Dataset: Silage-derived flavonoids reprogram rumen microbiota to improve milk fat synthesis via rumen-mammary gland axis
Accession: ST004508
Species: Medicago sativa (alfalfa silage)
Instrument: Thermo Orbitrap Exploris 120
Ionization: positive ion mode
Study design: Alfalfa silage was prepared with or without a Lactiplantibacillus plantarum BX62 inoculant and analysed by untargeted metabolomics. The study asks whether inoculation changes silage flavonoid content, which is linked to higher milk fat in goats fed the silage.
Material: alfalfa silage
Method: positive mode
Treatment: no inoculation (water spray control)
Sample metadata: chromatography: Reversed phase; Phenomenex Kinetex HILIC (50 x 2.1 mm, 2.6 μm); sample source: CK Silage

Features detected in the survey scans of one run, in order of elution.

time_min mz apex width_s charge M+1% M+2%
2.43 279.170 7.0e6 5 1 14 -
2.43 697.272 3.9e6 3 1 35 -
2.43 266.124 2.0e6 12 - - -
2.43 274.119 1.4e6 7 - - -
2.43 300.090 1.3e6 5 - - -
2.43 288.088 1.3e6 7 1 24 -
2.43 295.115 1.2e6 4 - - -
2.44 234.062 4.0e6 5 1 11 -
2.44 222.135 3.3e6 5 1 11 -
2.44 144.081 3.2e6 7 - - -
2.44 391.244 1.8e6 5 1 23 -
2.44 137.060 1.7e6 5 - - -
2.44 233.985 1.7e6 6 - - -
2.45 307.093 2.2e6 15 1 20 -
2.46 194.190 4.4e6 8 1 15 -
2.46 89.507 3.5e6 77 - - -
2.46 240.084 1.3e6 18 - - -
2.47 376.198 5.4e6 7 1 18 -
2.47 409.199 3.7e6 7 2 48 -
2.47 713.267 2.8e6 4 1 38 12
2.47 194.117 2.5e6 4 1 11 -
2.47 245.136 1.9e6 5 - - -
2.47 317.121 6.8e6 3 1 12 -
2.47 252.145 3.6e6 4 - - -
2.47 339.029 3.4e6 10 1 17 -
2.47 213.073 3.1e6 5 - - -
2.47 493.156 2.1e6 3 1 23 -
2.47 312.165 2.0e6 3 - - -
2.47 333.095 1.3e6 4 - - -
2.48 277.032 6.0e6 10 1 13 -
2.49 141.127 1.7e6 6 - - -
2.49 250.144 1.7e6 4 - - -
2.49 349.996 1.5e6 9 - - -
2.49 177.148 1.5e6 6 - - -
2.49 199.130 1.5e6 6 - - -
2.50 321.144 8.9e6 6 1 19 -
2.50 251.175 7.4e6 4 1 14 -
2.50 329.149 3.6e6 5 1 18 -
2.50 283.068 2.2e6 11 - - -
2.50 228.159 1.6e6 5 - - -
